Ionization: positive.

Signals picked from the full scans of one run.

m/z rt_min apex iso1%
201.125 2.73 2.1e1 -
132.100 2.73 1.4e1 -
308.084 2.77 7.6e1 -
102.020 2.81 2.2e1 -
158.004 2.82 3.9e1 -
220.111 2.82 1.2e1 -
115.970 2.85 1.1e1 -
132.103 2.86 2.1e1 -
189.121 2.87 4.8e1 -
401.192 2.87 1.2e1 -
179.123 2.89 1.2e1 -
235.139 2.90 4.8e1 -
360.186 2.90 2.7e1 -
128.956 2.91 3.0e1 -
154.991 2.92 1.4e1 -
342.199 2.93 7.4e1 -
135.103 2.93 4.6e1 -
351.055 2.93 2.5e1 -
314.171 2.93 2.4e1 -
335.096 2.94 4.1e1 -
168.066 2.94 2.9e1 -
111.025 2.97 1.9e1 -
128.954 2.98 3.3e1 -
358.166 2.98 1.8e1 -
114.976 2.98 1.3e1 -
158.001 3.00 3.0e1 -
130.969 3.01 4.5e1 -
113.968 3.02 5.9e1 -
111.991 3.04 1.4e1 -
206.040 3.06 2.3e1 -
111.023 3.06 2.1e1 -
102.016 3.06 1.4e1 -
130.012 3.09 1.5e1 -
158.963 3.11 7.6e1 -
158.001 3.12 3.9e1 -
186.952 3.12 2.9e1 -
128.954 3.15 4.2e1 -
209.088 3.20 2.2e1 -
192.062 3.20 2.1e1 -
111.021 3.20 2.4e1 -
207.062 3.22 3.8e1 -
295.154 3.23 3.9e1 -
165.053 3.23 2.1e1 -
130.969 3.26 4.4e1 -
743.127 3.26 1.6e1 -
727.150 3.27 5.1e1 -
114.972 3.29 1.4e1 -
111.983 3.29 1.1e1 -
374.210 3.30 3.9e1 -
158.004 3.31 3.9e1 -
102.016 3.32 1.8e1 -
112.018 3.32 1.2e1 -
261.134 3.34 4.2e1 -
112.962 3.34 1.5e1 -
757.157 3.35 5.9e1 -
209.150 3.35 4.2e1 -
186.951 3.35 2.3e1 -
582.119 3.36 2.1e1 -
190.045 3.37 3.2e1 -
581.111 3.38 4.7e1 -
186.956 3.39 2.4e1 -
743.130 3.40 1.7e1 -
141.959 3.41 3.4e1 -
147.045 3.42 5.3e1 -
551.885 3.42 2.1e1 -
787.165 3.46 5.7e1 -
259.099 3.46 1.8e1 -
117.965 3.48 1.2e1 -
473.238 3.49 1.5e1 -
159.963 3.49 1.1e1 -
612.129 3.50 3.3e1 -
111.025 3.51 2.0e1 -
102.019 3.52 1.8e1 -
110.019 3.52 1.2e1 -
186.952 3.53 2.1e1 -
117.095 3.55 6.5e1 -
163.095 3.55 5.0e1 -
115.966 3.55 1.3e1 -
279.125 3.56 5.5e1 -
342.159 3.56 3.6e1 -
594.763 3.56 2.7e1 -
436.147 3.59 5.4e1 -
1215.096 3.60 6.9e1 -
603.087 3.60 6.7e1 -
619.063 3.60 3.0e1 -
607.559 3.61 5.9e1 -
604.080 3.61 2.4e1 -
607.042 3.62 1.6e1 -
501.094 3.64 3.5e1 -
111.023 3.65 2.6e1 -
293.109 3.67 4.6e1 -
727.138 3.67 3.3e1 -
452.138 3.68 5.2e1 -
102.019 3.68 2.1e1 -
130.011 3.68 1.6e1 -
110.021 3.69 1.3e1 -
158.001 3.70 2.9e1 -
263.129 3.70 2.6e1 -
158.962 3.71 7.5e1 -
582.119 3.71 4.3e1 -
141.963 3.71 3.1e1 -
656.131 3.71 1.6e1 -
115.968 3.75 1.1e1 -
130.969 3.75 5.2e1 -
391.177 3.75 1.7e1 -
145.931 3.76 1.3e1 -
433.097 3.77 1.5e1 -
1183.168 3.79 6.5e1 45
651.050 3.79 2.3e1 -
1201.116 3.79 1.3e1 -
1199.139 3.79 1.2e1 -
607.557 3.80 7.2e1 -
581.674 3.80 5.0e1 -
1773.247 3.80 4.7e1 -
675.020 3.80 2.1e1 -
609.568 3.80 2.1e1 -
676.037 3.80 1.9e1 -
681.019 3.81 6.2e1 -
338.531 3.81 3.4e1 -
1796.198 3.81 3.4e1 -
1218.092 3.81 2.7e1 -
647.097 3.81 1.2e1 -
680.012 3.81 5.4e1 -
585.507 3.81 4.5e1 -
1213.079 3.81 2.2e1 -
102.017 3.84 2.2e1 -
797.268 3.84 1.3e1 -
647.088 3.84 1.2e1 -
634.018 3.85 6.4e1 -
388.333 3.85 1.5e1 -
634.517 3.85 1.2e1 -
409.158 3.86 7.0e1 -
128.957 3.86 2.9e1 -
609.059 3.86 3.7e1 -
432.223 3.86 3.0e1 -
580.546 3.86 1.2e1 -
1725.268 3.87 3.5e1 -
225.145 3.87 3.5e1 -
189.126 3.87 3.4e1 -
601.059 3.87 1.9e1 -
130.013 3.87 1.2e1 -
207.131 3.88 6.4e1 -
1129.207 3.88 6.0e1 -
341.118 3.88 2.8e1 -
1169.150 3.88 1.4e1 -
587.101 3.89 5.4e1 -
851.073 3.89 3.9e1 -
434.245 3.92 3.0e1 -
773.129 3.92 2.0e1 -
158.001 3.92 2.8e1 -
543.998 3.92 1.6e1 -
627.114 3.93 5.3e1 -
1277.093 3.93 3.9e1 -
333.022 3.93 2.9e1 -
451.090 3.93 2.2e1 -
110.021 3.94 1.1e1 -
787.150 3.95 4.4e1 -
625.103 3.95 2.8e1 -
1001.026 3.96 2.1e1 -
111.021 3.96 2.0e1 -
102.016 3.96 1.5e1 -
128.957 3.98 3.9e1 -
423.142 3.98 3.3e1 -
158.005 3.98 3.2e1 -
334.130 3.98 2.7e1 -
115.969 4.00 1.3e1 -
356.059 4.01 4.0e1 -
610.213 4.02 6.4e1 -
207.131 4.02 4.8e1 -
130.009 4.03 1.4e1 -
432.985 4.03 1.2e1 -
416.208 4.04 3.0e1 -
451.095 4.04 2.3e1 -
618.019 4.05 6.6e1 -
664.018 4.05 6.5e1 -
619.031 4.05 5.7e1 -
570.902 4.05 2.5e1 -
665.030 4.06 5.2e1 -
664.035 4.06 4.7e1 -
445.088 4.07 3.9e1 -
603.076 4.07 3.4e1 -
433.990 4.08 5.0e1 -
927.116 4.08 2.6e1 -
730.985 4.09 7.1e1 -
610.220 4.11 6.6e1 -
595.116 4.11 3.9e1 -
840.017 4.11 2.7e1 -
157.998 4.12 2.7e1 -
481.061 4.12 2.1e1 -
757.162 4.13 3.4e1 -
502.994 4.13 1.6e1 -
102.018 4.13 1.3e1 -
177.110 4.13 1.7e1 -
1066.049 4.13 1.6e1 -
1184.126 4.15 3.9e1 70
900.555 4.15 2.0e1 -
664.014 4.16 4.9e1 -
330.537 4.16 3.0e1 -
1152.183 4.16 2.8e1 -
589.071 4.16 2.2e1 -
